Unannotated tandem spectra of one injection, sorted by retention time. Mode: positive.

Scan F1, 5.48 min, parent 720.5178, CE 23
+++ >30%: m/z 184.0734 720.5174
+ <5%: m/z 202.0658

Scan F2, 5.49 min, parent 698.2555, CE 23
+++ >30%: m/z 82.0917 149.0457 184.0736 221.0838 239.0948 285.9296 295.1036 369.1225 402.8534 485.8694 557.4186 582.0370
++ 5-30%: m/z 143.8896 232.7645

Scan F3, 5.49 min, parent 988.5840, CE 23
+++ >30%: m/z 451.0139 507.0763
++ 5-30%: m/z 361.0195 405.0095 433.0046 469.0246 479.0823 525.0865 535.1459 547.2156 563.1382 581.1490 591.2067 637.2114

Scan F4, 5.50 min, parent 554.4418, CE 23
+++ >30%: m/z 102.1277 192.9160 202.0890 206.9955 335.2610 491.0214

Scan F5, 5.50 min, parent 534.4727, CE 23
+++ >30%: m/z 274.9830 292.9941
++ 5-30%: m/z 73.8883 100.9551 363.3983 378.7566 456.4736

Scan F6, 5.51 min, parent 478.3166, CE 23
+++ >30%: m/z 65.9583 83.0599 105.8996 274.9818 298.0541 341.0697 392.7515 413.2892 436.0384 478.3178

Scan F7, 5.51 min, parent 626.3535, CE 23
+++ >30%: m/z 88.0301 96.1142 104.1067 121.8331 200.8089 208.1271 274.9828 349.0566 565.4109 603.1202

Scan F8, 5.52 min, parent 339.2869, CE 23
+++ >30%: m/z 339.2870
+ <5%: m/z 322.3177

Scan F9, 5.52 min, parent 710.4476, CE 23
+++ >30%: m/z 102.1276
++ 5-30%: m/z 85.1012

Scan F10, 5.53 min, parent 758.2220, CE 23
+++ >30%: m/z 184.0732 281.0506 299.0617 355.0703 359.0279 415.0363 429.0884 503.1072
++ 5-30%: m/z 149.0452 221.0845 225.0428 239.0950 295.1037 341.0187

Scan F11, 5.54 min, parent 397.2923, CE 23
+++ >30%: m/z 57.0699 81.0699 107.9896 127.1118 134.1175 155.1431 243.7682 315.0976 374.4539 380.3517

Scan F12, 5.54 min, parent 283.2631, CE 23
+++ >30%: m/z 269.0446 283.2633

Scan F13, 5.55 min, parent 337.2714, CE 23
+++ >30%: m/z 337.2716
++ 5-30%: m/z 202.0658
+ <5%: m/z 82.9921 123.9869

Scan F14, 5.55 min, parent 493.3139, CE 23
+++ >30%: m/z 493.3129
+ <5%: m/z 89.0392 180.7859 228.0377 236.0657 267.8715 270.8663 419.2395 466.5379

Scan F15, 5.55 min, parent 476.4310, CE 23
+++ >30%: m/z 74.0479 88.9781 151.0605 210.8716 220.2234

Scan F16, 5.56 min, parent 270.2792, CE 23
+++ >30%: m/z 270.2792
+ <5%: m/z 202.0890

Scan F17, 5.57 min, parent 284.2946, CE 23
+++ >30%: m/z 284.2946

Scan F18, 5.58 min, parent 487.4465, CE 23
+++ >30%: m/z 105.1091 133.9355 144.9346 257.8300 270.9165 284.9690 322.0217 335.0322 434.3766 441.8081

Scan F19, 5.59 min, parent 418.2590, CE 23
+++ >30%: m/z 173.8145 203.0598 268.7510 274.2257

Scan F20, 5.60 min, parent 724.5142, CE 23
+++ >30%: m/z 184.0732 692.4862
++ 5-30%: m/z 134.8908 170.8692 185.0759 202.0889 243.1343 252.1304 447.7555 489.5216

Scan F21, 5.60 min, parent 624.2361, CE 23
+++ >30%: m/z 103.0445 184.0729 239.0935 393.9209 611.9028

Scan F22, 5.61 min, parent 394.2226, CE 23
+++ >30%: m/z 73.8825 95.9774 109.9952 143.9727 158.1323 169.0892 355.1837

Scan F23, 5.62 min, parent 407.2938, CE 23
+++ >30%: m/z 407.2939
+ <5%: m/z 407.1632

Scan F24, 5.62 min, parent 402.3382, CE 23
+++ >30%: m/z 105.0617 185.8376 267.7058 402.3423

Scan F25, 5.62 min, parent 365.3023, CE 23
+++ >30%: m/z 365.3025
+ <5%: m/z 336.8366

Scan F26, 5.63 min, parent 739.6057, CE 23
+++ >30%: m/z 184.0738 381.2979 399.2956 588.7611 665.5565
++ 5-30%: m/z 489.7809

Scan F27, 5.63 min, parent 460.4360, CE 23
+++ >30%: m/z 54.9705 120.1179 127.9737 255.1388 255.9445 329.9872 341.9477

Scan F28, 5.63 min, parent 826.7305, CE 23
+++ >30%: m/z 102.1277

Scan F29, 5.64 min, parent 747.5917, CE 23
+++ >30%: m/z 747.5914
+ <5%: m/z 184.0733 407.2944

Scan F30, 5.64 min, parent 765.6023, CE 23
+++ >30%: m/z 184.0733 747.5919
++ 5-30%: m/z 381.2983 407.2946 748.5964
+ <5%: m/z 127.8649 137.0584 162.0045 165.9059 235.8134 323.2375 345.0046

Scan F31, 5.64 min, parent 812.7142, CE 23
+++ >30%: m/z 88.1120
++ 5-30%: m/z 184.0734 339.2898 428.2796 429.2761
+ <5%: m/z 102.1276

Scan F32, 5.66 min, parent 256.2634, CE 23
+++ >30%: m/z 256.2632

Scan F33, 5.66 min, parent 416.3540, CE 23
+++ >30%: m/z 58.9697 80.9600 85.1186 87.8780 131.1610 267.2683 284.2676 298.0267 367.8570 381.4303 399.3280

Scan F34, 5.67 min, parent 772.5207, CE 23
+++ >30%: m/z 88.1120
++ 5-30%: m/z 184.0733
+ <5%: m/z 313.0198 369.0821 425.1437

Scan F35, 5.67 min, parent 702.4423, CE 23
+++ >30%: m/z 184.0734
++ 5-30%: m/z 89.1018 202.0659 285.9708 303.9995 355.0703 377.0470 417.4670

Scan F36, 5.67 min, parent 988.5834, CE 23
+++ >30%: m/z 451.0140 507.0766
++ 5-30%: m/z 405.0089 433.0041 461.0718 469.0248 479.0824 525.0875 535.1439 547.2184 563.1404 581.1486 591.2036 637.2123

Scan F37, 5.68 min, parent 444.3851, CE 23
+++ >30%: m/z 267.2678 324.2281 342.2400 359.0286 398.2668
++ 5-30%: m/z 60.0459 74.0785 98.0779 196.2210 202.0656 341.2357 385.3130

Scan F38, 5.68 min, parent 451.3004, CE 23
+++ >30%: m/z 451.3013
+ <5%: m/z 310.1430 353.7140

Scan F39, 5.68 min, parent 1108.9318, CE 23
+++ >30%: m/z 707.5989 807.6333
++ 5-30%: m/z 267.2685 341.3056 607.5646 708.6025 806.6398
+ <5%: m/z 441.3393 541.3745 706.6031

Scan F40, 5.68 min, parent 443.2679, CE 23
+++ >30%: m/z 323.2257 341.2361 397.2620 443.2673
++ 5-30%: m/z 267.2678 313.0186 359.2461
+ <5%: m/z 239.0192 285.0241 323.2499 355.2508 383.2810 415.2727

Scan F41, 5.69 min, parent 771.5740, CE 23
+++ >30%: m/z 771.5854
++ 5-30%: m/z 88.1120 184.0737 697.5010 712.4603
+ <5%: m/z 212.0532 588.4689

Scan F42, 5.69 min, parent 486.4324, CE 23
+++ >30%: m/z 185.8316 193.1469 282.9173

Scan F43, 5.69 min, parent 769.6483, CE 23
+++ >30%: m/z 184.0734 752.6077
++ 5-30%: m/z 587.4664

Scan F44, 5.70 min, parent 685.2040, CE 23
+++ >30%: m/z 313.0192 369.0827 429.0899 430.0896
++ 5-30%: m/z 225.0428 262.0256 286.2487 355.0695 356.0709 359.0286 360.0290 425.1448 475.7490

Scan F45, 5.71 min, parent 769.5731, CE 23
+++ >30%: m/z 769.5742
+ <5%: m/z 95.8570 113.8391 138.9398 141.9715 184.0737 423.2190 465.7165 586.4529 605.0808 623.2137 701.4879 711.4546 752.6088

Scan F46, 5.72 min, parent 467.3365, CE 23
+++ >30%: m/z 406.2962 407.2941 449.3409
++ 5-30%: m/z 66.9293 253.9249 291.0884

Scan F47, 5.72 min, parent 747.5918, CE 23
+++ >30%: m/z 184.0732
+ <5%: m/z 730.5364

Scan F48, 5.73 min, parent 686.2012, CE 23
+++ >30%: m/z 313.0191 429.0881 430.0886 431.0864
++ 5-30%: m/z 239.0950 355.0690 356.0704 357.0665 359.0284 360.0288 361.0262 369.0809 425.1442 686.1993

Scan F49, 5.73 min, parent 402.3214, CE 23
+++ >30%: m/z 50.3617 53.6438 56.4728 60.2831 65.5379 77.1069 78.4076 86.7029 126.4354 136.3640 307.5135 385.2955

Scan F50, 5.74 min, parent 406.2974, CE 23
+++ >30%: m/z 406.2978
+ <5%: m/z 51.0333 75.9029 105.0406 121.8565 184.9554 199.7703 300.2502 360.2266

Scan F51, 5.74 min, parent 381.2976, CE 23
+++ >30%: m/z 381.2972
+ <5%: m/z 381.1679

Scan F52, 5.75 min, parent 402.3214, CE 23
+++ >30%: m/z 76.0082 119.8662 329.2435 337.7899 381.1775 387.7780

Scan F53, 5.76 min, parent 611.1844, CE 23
+++ >30%: m/z 313.0189
++ 5-30%: m/z 295.0088 355.0699 356.0700 369.0812
+ <5%: m/z 285.0243 611.1853

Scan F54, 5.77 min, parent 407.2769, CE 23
+++ >30%: m/z 363.2871
++ 5-30%: m/z 50.0735 260.9225 283.1707 372.8801

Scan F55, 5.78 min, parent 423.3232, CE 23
+++ >30%: m/z 423.3236
+ <5%: m/z 186.1740

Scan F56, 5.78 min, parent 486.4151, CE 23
+++ >30%: m/z 59.0776 186.0313 199.8980 202.0658 292.7148 344.2874 396.0199

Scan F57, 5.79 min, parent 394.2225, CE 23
+++ >30%: m/z 128.9236 148.9802 176.8794 388.4296

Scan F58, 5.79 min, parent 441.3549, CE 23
+++ >30%: m/z 441.3546
+ <5%: m/z 50.0005 66.0346 98.1356 169.8801 238.2186 405.4107

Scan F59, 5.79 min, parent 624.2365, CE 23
+++ >30%: m/z 184.0733
++ 5-30%: m/z 88.9964 101.0049 113.0785 295.1040 518.4772

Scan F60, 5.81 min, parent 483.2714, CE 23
+++ >30%: m/z 69.9978 104.9541 151.1623 202.0658 204.7874 252.1517 467.3622

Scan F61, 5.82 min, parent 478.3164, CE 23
+++ >30%: m/z 51.4379 58.4213 70.2955 102.6384 156.2429 324.2165

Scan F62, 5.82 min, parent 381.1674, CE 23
+++ >30%: m/z 381.1672
+ <5%: m/z 50.9830 136.0143 153.9318 155.9442 180.8875 183.1799 298.3232 356.8360

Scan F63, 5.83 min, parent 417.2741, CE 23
+++ >30%: m/z 101.0520 134.0314 226.8138 250.1249 280.6895

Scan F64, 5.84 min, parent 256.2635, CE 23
+++ >30%: m/z 256.2632

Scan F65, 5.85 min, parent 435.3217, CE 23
+++ >30%: m/z 52.8935 78.0116 117.9344 219.1647 296.9189

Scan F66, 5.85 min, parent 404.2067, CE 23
+++ >30%: m/z 88.9783 143.9237 145.9012 152.9442 154.1080 170.7955

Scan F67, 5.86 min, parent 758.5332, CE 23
+++ >30%: m/z 184.0733 299.0617 429.0890 503.1073
++ 5-30%: m/z 221.0842 239.0948 281.0509 300.0614 355.0697 359.0293 415.0369 430.0910 504.1072 758.5320

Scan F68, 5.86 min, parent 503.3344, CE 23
+++ >30%: m/z 503.3343
++ 5-30%: m/z 299.0621 415.0372
+ <5%: m/z 89.9255 89.9918 110.9551 149.0448 179.1891 281.0505 282.0510 384.3701 429.2621 471.4045 489.4145

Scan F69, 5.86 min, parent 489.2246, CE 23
+++ >30%: m/z 489.2253
++ 5-30%: m/z 433.2522
+ <5%: m/z 64.9079 66.0147 245.1885 357.0943 360.9011 377.1896 386.2542 400.9875

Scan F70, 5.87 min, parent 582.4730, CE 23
+++ >30%: m/z 84.9832 102.1277 273.7089 304.7549 331.2473 529.4110

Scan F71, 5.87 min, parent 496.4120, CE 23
+++ >30%: m/z 184.0735 454.3392
++ 5-30%: m/z 79.0306 280.2726 283.1755 295.3436 398.2784 453.3357 485.9643 496.4084

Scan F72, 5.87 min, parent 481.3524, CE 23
+++ >30%: m/z 76.0539 110.0778 251.8990 297.8978 353.7358

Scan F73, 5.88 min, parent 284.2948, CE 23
+++ >30%: m/z 284.2944

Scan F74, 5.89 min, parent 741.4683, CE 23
+++ >30%: m/z 431.2166
++ 5-30%: m/z 120.9661 184.0736 202.0658 311.2580 403.1867 459.2482 741.4695
+ <5%: m/z 142.0765 336.0665 405.2016 552.6639 600.5074 682.4772

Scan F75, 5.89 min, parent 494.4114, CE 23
+++ >30%: m/z 397.2735 453.3358
++ 5-30%: m/z 115.9065 202.0658 222.0727 243.1545 264.2380 357.8378 367.9535 378.0817

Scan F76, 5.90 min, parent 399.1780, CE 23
+++ >30%: m/z 399.1777
+ <5%: m/z 116.1070 127.1118 134.1173 177.1166 218.9639 295.1071 380.3516 381.3549 382.8309

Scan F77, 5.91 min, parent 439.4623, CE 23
+++ >30%: m/z 59.4923 79.2336 87.7748 115.8263 157.1908 246.4108 276.8455 299.9720 372.4730

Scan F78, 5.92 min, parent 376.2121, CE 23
+++ >30%: m/z 134.0324 138.9523 161.9847 199.7779 209.7619 376.2146

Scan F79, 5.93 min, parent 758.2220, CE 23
+++ >30%: m/z 184.0732 299.0615 429.0883 503.1069
++ 5-30%: m/z 149.0452 221.0839 225.0430 239.0944 281.0508 341.0184 355.0698 359.0280 415.0367 617.5134

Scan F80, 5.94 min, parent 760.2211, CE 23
+++ >30%: m/z 184.0733
++ 5-30%: m/z 299.0618 300.0632 301.0598 355.0701 417.0355 429.0893 430.0897 431.0871 505.1059 742.5384
+ <5%: m/z 357.0676 359.0286 504.1088

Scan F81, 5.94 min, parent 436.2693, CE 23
+++ >30%: m/z 72.9915 80.0485 184.9384 225.9830 266.1770 286.1526

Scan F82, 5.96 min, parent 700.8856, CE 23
+++ >30%: m/z 314.0845 700.8860
++ 5-30%: m/z 184.0734 315.0880
+ <5%: m/z 368.9921 371.1234

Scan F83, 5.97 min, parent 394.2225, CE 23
+++ >30%: m/z 52.9598 65.8866 93.9502 103.0867 128.0570 142.1220 193.1397 211.2664 352.9288

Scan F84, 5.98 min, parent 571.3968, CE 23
+++ >30%: m/z 571.3963
+ <5%: m/z 61.9273 97.0845 98.1232 204.1719 232.8799 325.7909 382.0361 567.6404

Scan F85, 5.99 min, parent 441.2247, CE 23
+++ >30%: m/z 441.2243
+ <5%: m/z 396.2652

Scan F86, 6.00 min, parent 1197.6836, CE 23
+++ >30%: m/z 1197.6832
++ 5-30%: m/z 336.0668 884.6067 1179.6737
+ <5%: m/z 202.0655 520.5078 722.5549 885.6098 906.5831 1175.7026 1180.6785

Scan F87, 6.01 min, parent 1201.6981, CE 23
+++ >30%: m/z 884.6063 910.6039 1201.6982
++ 5-30%: m/z 336.0663 885.6112 892.5906 909.6045 911.6037 1157.7126 1183.6841 1198.6932
+ <5%: m/z 1175.7041 1197.6865

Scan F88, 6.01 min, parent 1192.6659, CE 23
+++ >30%: m/z 1192.6735
++ 5-30%: m/z 542.2995 543.3018 884.6057 885.6100 900.5802 901.5867
+ <5%: m/z 144.9827 261.0286 321.0495 322.0519 883.5634 902.6120 1174.6703

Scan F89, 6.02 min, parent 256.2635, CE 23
+++ >30%: m/z 256.2632

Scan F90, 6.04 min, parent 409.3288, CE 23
+++ >30%: m/z 409.3287
+ <5%: m/z 202.0656 323.0525

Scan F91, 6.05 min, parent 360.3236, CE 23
+++ >30%: m/z 360.3237

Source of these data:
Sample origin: Homo sapiens
Mass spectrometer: Thermo Orbitrap Exploris 240
This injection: material: cultured fibroblast cells; strain: HFF-hTERT fibroblasts; time: 72 hours post infection; treatment: mock infection; sample source: Primary human fibroblast cells (HFF)
Title: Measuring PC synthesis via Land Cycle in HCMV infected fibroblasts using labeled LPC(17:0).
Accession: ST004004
